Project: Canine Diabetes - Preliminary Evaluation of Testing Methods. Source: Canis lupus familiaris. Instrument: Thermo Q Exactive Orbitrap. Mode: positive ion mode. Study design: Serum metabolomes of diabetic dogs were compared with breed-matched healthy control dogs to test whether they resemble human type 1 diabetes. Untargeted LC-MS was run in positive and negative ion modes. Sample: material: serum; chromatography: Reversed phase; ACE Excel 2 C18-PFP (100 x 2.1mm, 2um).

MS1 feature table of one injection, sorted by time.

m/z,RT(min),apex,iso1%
617.430,11.75,1.7e5,69
83.517,11.76,1.8e5,-
89.008,11.76,2.8e5,-
102.007,11.77,2.3e5,-
213.148,11.77,1.8e5,-
478.849,11.78,2.2e5,-
595.922,11.78,1.9e5,-
447.820,11.78,2.1e5,-
82.022,11.78,4.4e5,-
83.517,11.79,1.7e5,-
70.012,11.79,4.6e5,-
304.174,11.80,6.2e5,22
113.059,11.80,5.1e5,-
456.334,11.80,5.3e5,53
595.420,11.80,2.4e5,-
458.812,11.80,1.8e5,55
89.008,11.81,3.1e5,-
102.007,11.82,2.4e5,-
89.507,11.82,1.2e6,-
434.822,11.83,2.7e5,-
426.341,11.83,2.5e5,27
91.504,11.83,6.5e5,-
89.008,11.83,3.2e5,-
102.061,11.83,2.5e5,-
616.462,11.84,3.4e5,31
573.909,11.84,1.9e5,-
89.008,11.86,3.1e5,-
209.153,11.86,1.8e5,-
83.517,11.86,1.7e5,-
89.507,11.86,1.2e6,-
573.406,11.87,3.0e5,38
551.896,11.87,2.4e5,47
425.807,11.87,2.1e5,52
434.321,11.88,5.3e5,-
542.881,11.88,1.7e5,-
70.012,11.88,4.5e5,-
436.798,11.88,2.1e5,19
89.507,11.89,1.3e6,-
89.008,11.89,3.2e5,-
214.089,11.89,3.0e5,-
188.061,11.89,2.3e5,22
102.007,11.89,2.2e5,-
551.394,11.91,4.0e5,-
482.368,11.91,3.3e5,-
403.794,11.91,2.0e5,45
412.809,11.91,1.9e5,32
806.582,11.91,1.8e5,-
209.117,11.91,4.4e5,13
82.022,11.91,4.3e5,-
89.008,11.91,3.5e5,-
89.507,11.91,1.3e6,-
412.307,11.92,3.6e5,-
282.205,11.93,2.3e5,-
414.785,11.93,2.1e5,-
529.381,11.93,5.0e5,-
70.012,11.94,4.4e5,-
83.517,11.94,1.8e5,-
89.008,11.95,3.3e5,-
531.859,11.95,1.7e5,-
572.436,11.95,3.8e5,-
498.854,11.95,2.5e5,-
646.454,11.95,2.3e5,78
529.883,11.96,3.0e5,44
520.868,11.96,2.1e5,26
204.101,11.97,3.1e5,14
169.158,11.97,2.1e5,-
181.122,11.97,2.1e5,-
507.870,11.98,3.2e5,-
509.846,11.99,2.0e5,-
507.368,11.99,5.7e5,22
762.556,11.99,2.8e5,-
82.022,12.00,4.3e5,-
624.943,12.00,2.1e5,14
624.442,12.02,2.8e5,26
89.507,12.03,1.2e6,-
476.841,12.03,3.1e5,46
487.833,12.04,2.3e5,17
602.428,12.05,3.0e5,-
216.102,12.05,1.8e5,25
74.060,12.06,6.4e5,-
485.355,12.06,6.6e5,49
718.530,12.06,3.2e5,32
528.410,12.06,3.1e5,-
602.930,12.06,2.2e5,-
102.062,12.07,1.7e5,-
185.153,12.08,3.1e5,-
102.060,12.09,1.9e5,-
89.507,12.10,1.3e6,-
454.829,12.10,2.9e5,52
230.247,12.10,6.7e5,13
580.415,12.10,4.9e5,-
463.843,12.10,3.4e5,33
82.022,12.11,3.7e5,-
465.820,12.11,2.3e5,60
262.143,12.11,3.6e5,18
102.006,12.11,2.1e5,-
277.179,12.12,8.9e5,19
571.902,12.12,1.8e5,-
446.315,12.12,1.7e5,54
463.342,12.13,6.7e5,-
697.488,12.13,1.8e5,-
580.917,12.14,2.8e5,36
558.904,12.14,3.5e5,13
549.888,12.14,2.2e5,65
560.880,12.14,1.7e5,-
558.402,12.16,5.2e5,-
675.465,12.16,1.7e5,48
89.008,12.17,3.4e5,-
674.504,12.17,3.3e5,16
333.166,12.17,1.7e5,22
89.507,12.17,1.2e6,-
216.096,12.17,3.2e5,32
89.008,12.18,3.7e5,-
153.127,12.18,1.9e5,-
171.138,12.19,6.6e5,12
82.022,12.19,4.0e5,-
441.830,12.19,3.0e5,-
186.221,12.19,2.8e5,15
209.153,12.19,2.8e5,14
102.062,12.19,2.1e5,-
432.815,12.19,2.6e5,-
653.963,12.19,2.1e5,-
527.875,12.20,2.9e5,-
89.507,12.20,1.3e6,-
227.200,12.20,2.2e5,-
102.006,12.21,2.1e5,-
441.329,12.21,5.7e5,-
536.389,12.21,5.7e5,64
653.462,12.21,2.8e5,36
443.806,12.21,2.3e5,-
89.008,12.22,3.9e5,-
91.504,12.23,8.2e5,-
538.867,12.23,2.1e5,65
484.383,12.24,2.3e5,-
421.793,12.24,2.0e5,-
820.598,12.25,2.2e5,46
419.315,12.25,4.3e5,50
631.445,12.25,3.2e5,75
514.877,12.26,3.7e5,10
410.802,12.26,2.1e5,61
376.201,12.26,1.9e5,25
89.008,12.26,3.9e5,-
514.376,12.28,6.3e5,-
630.477,12.28,2.9e5,-
505.862,12.28,2.8e5,56
516.854,12.28,2.3e5,65
540.409,12.28,2.7e5,-
609.436,12.29,3.6e5,-
102.060,12.30,2.1e5,-
609.937,12.31,2.5e5,39
391.305,12.33,1.8e5,27
91.504,12.34,8.8e5,-
183.174,12.34,2.2e5,-
578.909,12.34,1.8e5,-
483.849,12.34,3.0e5,51
776.572,12.34,2.7e5,-
129.127,12.35,8.0e5,8
492.363,12.35,6.4e5,57
587.421,12.35,4.4e5,70
494.840,12.35,2.2e5,58
111.116,12.35,2.1e5,-
329.004,12.36,2.5e5,-
682.483,12.36,2.1e5,-
589.900,12.36,1.8e5,-
327.007,12.36,2.6e5,-
586.451,12.40,2.3e5,-
149.023,12.40,2.0e5,-
177.054,12.41,7.4e5,11
223.096,12.41,7.0e5,14
359.239,12.41,2.0e5,20
354.284,12.41,1.1e6,20
163.132,12.41,1.9e5,-
470.851,12.42,3.2e5,39
462.338,12.42,1.9e5,-
682.985,12.42,1.8e5,-
89.008,12.42,4.6e5,-
380.255,12.42,2.6e5,25
660.470,12.43,2.7e5,-
272.258,12.43,1.7e5,-
472.827,12.44,2.2e5,-
89.008,12.44,4.2e5,-
191.142,12.45,6.3e5,14
565.410,12.45,5.0e5,68
660.971,12.45,2.2e5,-
461.836,12.45,2.8e5,19
213.148,12.45,1.6e5,-
567.887,12.45,1.6e5,-
89.008,12.46,4.0e5,-
556.896,12.46,2.2e5,-
470.350,12.47,6.2e5,-
102.061,12.47,1.8e5,-
732.545,12.48,2.6e5,-
543.396,12.49,5.4e5,24
278.208,12.49,3.0e5,18
638.958,12.49,2.2e5,-
545.875,12.49,1.9e5,-
638.457,12.50,2.9e5,-
448.336,12.51,4.3e5,-
543.898,12.51,3.1e5,-
89.008,12.51,4.4e5,-
439.823,12.52,2.4e5,47
534.883,12.52,2.4e5,-
228.119,12.53,1.2e6,26
236.106,12.53,2.0e5,-
773.492,12.53,3.4e5,53
450.814,12.53,2.1e5,-
407.300,12.53,5.8e5,28
768.536,12.53,4.2e5,54
419.299,12.53,1.9e5,26
258.616,12.53,1.7e5,31
422.319,12.54,4.4e5,14
257.619,12.54,3.8e5,32
448.838,12.54,2.3e5,33
256.226,12.54,3.6e5,-
290.638,12.55,2.5e5,48
542.323,12.56,9.3e5,33
468.307,12.56,9.5e5,26
104.107,12.56,2.0e5,-
209.153,12.57,7.3e5,14
189.606,12.57,1.8e5,21
199.169,12.57,9.0e5,12
111.116,12.57,4.7e5,-
217.179,12.57,2.7e5,12
193.122,12.57,1.9e5,-
89.008,12.58,4.4e5,-
616.443,12.59,3.4e5,64
521.885,12.59,2.9e5,32
688.519,12.59,2.0e5,-
179.106,12.60,1.3e6,12
521.383,12.61,4.9e5,-
512.870,12.61,2.3e5,25
523.861,12.61,1.8e5,25
500.276,12.62,3.4e5,33
211.132,12.62,9.3e5,14
82.022,12.62,3.2e5,-
426.323,12.62,2.6e5,-
89.008,12.63,4.8e5,-
219.112,12.63,2.2e5,-
209.117,12.64,1.2e6,12
494.323,12.64,2.9e5,26
111.051,12.65,1.6e5,-
518.323,12.66,3.9e5,25
499.370,12.66,4.1e5,21
594.431,12.67,3.0e5,65
490.857,12.67,2.0e5,55
140.068,12.67,8.9e5,6
268.226,12.67,2.5e5,16
290.638,12.67,1.2e6,32
290.208,12.67,2.9e5,19
300.622,12.67,2.4e5,36
299.625,12.68,5.8e5,35
298.625,12.68,3.3e5,36
499.872,12.68,2.3e5,-
564.305,12.68,2.3e5,35
104.107,12.68,5.2e5,-
180.101,12.69,2.8e5,-
99.014,12.69,2.0e5,-
299.257,12.70,1.9e5,25
501.848,12.70,1.7e5,19
667.478,12.70,1.7e5,-
209.117,12.70,7.7e5,13
219.195,12.71,2.1e5,-
99.014,12.71,1.9e5,-
111.051,12.71,1.8e5,-
89.008,12.71,5.0e5,-
563.904,12.71,1.7e5,-
572.417,12.72,3.8e5,59
92.503,12.74,1.8e5,-
89.008,12.74,4.9e5,-
208.098,12.76,1.2e6,22
437.192,12.77,4.0e5,29
219.137,12.77,2.2e5,27
550.906,12.77,2.0e5,-
645.461,12.77,2.0e5,68
197.153,12.77,1.8e5,-
299.257,12.78,3.1e5,20
281.247,12.78,2.5e5,18
89.008,12.78,4.6e5,-
477.357,12.78,3.9e5,54
92.503,12.79,1.7e5,-
197.536,12.79,2.7e5,32
468.844,12.79,1.8e5,-
91.008,12.79,2.2e5,-
111.051,12.80,1.7e5,-
266.638,12.81,4.5e5,-
550.405,12.81,3.5e5,26
275.625,12.81,2.3e5,-
104.107,12.81,2.0e5,-
192.103,12.83,2.0e5,25
89.008,12.84,5.2e5,-
91.008,12.85,2.1e5,-
249.182,12.85,2.1e5,-
227.200,12.85,2.1e5,-
92.503,12.85,1.6e5,-
223.132,12.86,2.2e5,19
623.452,12.87,2.1e5,-
92.503,12.88,1.7e5,-
478.292,12.88,3.2e5,-
111.051,12.88,1.8e5,-
110.522,12.89,1.3e6,-
89.008,12.89,5.3e5,-
251.163,12.89,3.1e5,18
455.344,12.89,2.4e5,57
528.389,12.90,2.6e5,62
294.263,12.90,2.1e5,-
299.218,12.90,2.7e5,-
99.014,12.90,2.0e5,-
89.008,12.90,4.7e5,-
277.236,12.90,1.7e5,20
502.291,12.91,3.9e5,28
91.008,12.92,2.3e5,-
526.292,12.92,4.2e5,32
92.503,12.93,2.0e5,-
89.008,12.93,5.4e5,-
219.137,12.95,8.3e5,31
281.247,12.95,7.3e5,21
317.267,12.95,6.1e5,24
228.124,12.95,7.0e5,21
185.153,12.95,3.5e5,12
229.121,12.95,2.5e5,36
227.123,12.95,2.2e5,30
339.250,12.95,2.0e5,24
255.192,12.96,4.3e5,14
484.383,12.96,2.0e5,31
233.210,12.96,2.6e5,18
288.632,12.97,7.3e5,36
287.632,12.97,3.5e5,28
279.646,12.98,1.1e6,30
289.630,12.98,3.0e5,-
542.320,12.98,2.7e5,33
140.068,12.98,9.6e5,6
92.503,12.99,2.1e5,-
566.320,12.99,1.7e5,28
301.630,12.99,1.7e5,38
291.646,13.00,5.9e5,27
233.189,13.00,4.2e5,18
299.632,13.00,2.0e5,38
568.338,13.00,8.6e5,38
300.632,13.00,5.1e5,34
303.646,13.00,2.4e5,32
99.014,13.00,2.0e5,-
92.503,13.00,1.6e5,-
440.357,13.01,2.9e5,29
506.379,13.01,1.8e5,64
250.118,13.02,4.7e5,12
89.008,13.02,5.5e5,-
110.990,13.02,1.9e5,-
89.008,13.03,5.1e5,-
259.190,13.03,3.0e5,20
258.623,13.04,3.4e5,29
526.291,13.04,9.5e5,33
267.609,13.04,2.7e5,29
282.623,13.04,1.9e5,31
502.291,13.05,1.1e6,28
396.331,13.05,3.8e5,24
270.622,13.05,1.8e5,27
482.323,13.05,5.1e5,28
197.189,13.05,2.1e5,-
401.286,13.05,1.8e5,26
91.008,13.06,2.3e5,-
91.504,13.07,1.3e6,-
89.008,13.07,5.8e5,-
70.012,13.08,2.6e5,-
209.153,13.08,8.9e5,14
140.068,13.09,9.9e5,7
590.320,13.10,4.0e5,28
303.646,13.11,6.0e5,35
312.632,13.11,5.9e5,31
357.260,13.11,2.5e5,23
567.323,13.11,2.5e5,-
335.278,13.11,2.2e5,24
313.630,13.11,2.0e5,49
352.305,13.11,5.1e5,19
311.632,13.11,2.5e5,35
299.134,13.11,2.2e5,-
300.632,13.12,1.3e6,29
566.320,13.12,7.5e5,-
299.632,13.12,5.6e5,36
301.630,13.12,4.9e5,43
120.025,13.12,3.4e5,-
104.107,13.12,7.7e5,6
290.629,13.12,2.7e5,26
548.299,13.13,2.7e5,63
287.134,13.13,6.2e5,-
539.311,13.13,2.1e5,56
97.076,13.13,2.7e5,-
239.127,13.14,8.1e5,15
295.189,13.14,3.7e5,18
308.278,13.15,4.1e5,19
291.252,13.15,2.6e5,21
197.153,13.15,2.2e5,-
92.503,13.15,1.7e5,-
263.200,13.15,2.1e5,20
140.068,13.16,1.1e6,5
89.008,13.16,5.6e5,-
228.268,13.17,5.6e5,-
89.008,13.18,5.8e5,-
440.357,13.19,1.7e5,27
570.354,13.21,2.9e5,33
199.169,13.22,4.1e5,-
